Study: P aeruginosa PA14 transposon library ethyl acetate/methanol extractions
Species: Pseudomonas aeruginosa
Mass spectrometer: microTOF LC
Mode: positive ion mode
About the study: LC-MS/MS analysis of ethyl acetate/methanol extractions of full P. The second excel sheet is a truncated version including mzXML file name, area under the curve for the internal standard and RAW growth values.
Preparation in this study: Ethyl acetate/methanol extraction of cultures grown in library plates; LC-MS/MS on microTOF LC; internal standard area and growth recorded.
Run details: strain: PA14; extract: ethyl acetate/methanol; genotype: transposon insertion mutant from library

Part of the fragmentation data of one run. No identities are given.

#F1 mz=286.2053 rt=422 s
m/z          Relative
-------------------------
104.0509     7
116.0557     7
133.0694     9
144.0441     6
145.0557     8
146.0620     18
147.0709     18
159.0718     26
160.0811     7
162.0631     8
172.0847     6
173.0854     9
175.0654     73
183.0792     7
185.0856     5
186.0585     100
187.0646     10
188.0767     19
199.0677     8
200.0992     7
201.0838     6
202.0919     12
203.0900     7
215.0987     7
240.1411     6
241.1398     7
270.1753     14
284.3358     7

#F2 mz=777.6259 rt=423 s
m/z          Relative
-------------------------
116.1450     22
175.0449     19
196.1199     24
204.0540     23
219.1846     19
260.1642     100
261.1677     22
262.1163     22
272.1696     14
286.1846     19
288.1938     15
329.1483     14
350.2935     19
437.3543     16
444.3271     18
444.8513     17
489.3732     18
492.4854     29
574.3674     16
578.3461     18
641.0786     35

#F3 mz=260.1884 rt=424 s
m/z          Relative
-------------------------
146.0641     41
147.0705     20
156.0747     10
158.0655     23
159.0690     36
166.8290     10
173.0861     10
174.0518     12
175.0664     100
176.0733     40
177.0754     7
186.0607     25
188.0758     26
189.0794     7
200.0770     10
202.0836     11
234.1251     7
245.1363     7
258.1513     11

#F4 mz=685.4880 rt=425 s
m/z          Relative
-------------------------
99.1241      78
177.1263     53
226.9536     100
260.1807     51
268.0848     49
270.1972     45
271.1830     39
284.0867     51
297.2966     57
396.3218     41
398.1259     39
440.2267     47
496.2572     41
537.3851     33
643.2920     100

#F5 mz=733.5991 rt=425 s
m/z          Relative
-------------------------
91.9790      58
226.9536     66
287.1894     68
302.1237     66
371.1643     53
393.2948     100
731.7118     50

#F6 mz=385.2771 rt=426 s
m/z          Relative
-------------------------
102.0160     25
118.9788     12
160.9980     54
162.0032     5
162.9945     4
273.1246     100
274.1250     18
275.1260     10

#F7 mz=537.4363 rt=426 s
m/z          Relative
-------------------------
176.0848     44
264.0719     30
278.1877     42
286.1885     100
303.2000     56
359.3003     44
367.1140     58
369.2113     45
370.2201     50
385.1843     33
474.1316     30
493.3657     44
507.3960     31
533.3786     33
534.4244     39
535.3907     52

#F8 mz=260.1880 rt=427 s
m/z          Relative
-------------------------
130.0726     8
133.0481     5
142.0703     7
143.0750     9
146.0665     28
147.0671     13
159.0705     15
161.0513     8
162.0589     11
172.0732     7
173.0865     7
174.0606     12
175.0672     100
176.0678     22
186.0871     22
187.0605     7
188.0761     27
189.0838     8
198.0988     10
201.0976     8
258.1529     8

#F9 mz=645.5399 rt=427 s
m/z          Relative
-------------------------
260.1710     87
286.1862     61
313.7231     100
371.3002     77
642.4225     74

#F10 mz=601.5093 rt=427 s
m/z          Relative
-------------------------
90.9794      44
131.0923     53
141.0919     62
258.1565     45
260.1705     100
288.2063     92
290.1140     56
301.1059     50
315.2379     30
393.3209     34
399.2595     38
447.3311     33
495.3073     34
502.2687     31
537.4113     28
563.4091     30
597.9144     41
598.9123     41
599.5414     31

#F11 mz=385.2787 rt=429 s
m/z          Relative
-------------------------
102.0167     18
118.9794     7
160.9996     52
273.1253     100
274.1271     12
275.1201     7

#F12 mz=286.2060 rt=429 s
m/z          Relative
-------------------------
103.0589     4
129.0638     5
130.0650     5
132.0791     5
146.0628     22
147.0734     14
159.0704     12
162.0532     8
175.0673     45
176.0723     12
185.0861     5
186.0607     100
188.0743     21
198.0995     5
199.0685     6
200.0782     6
258.1592     5
284.3125     8
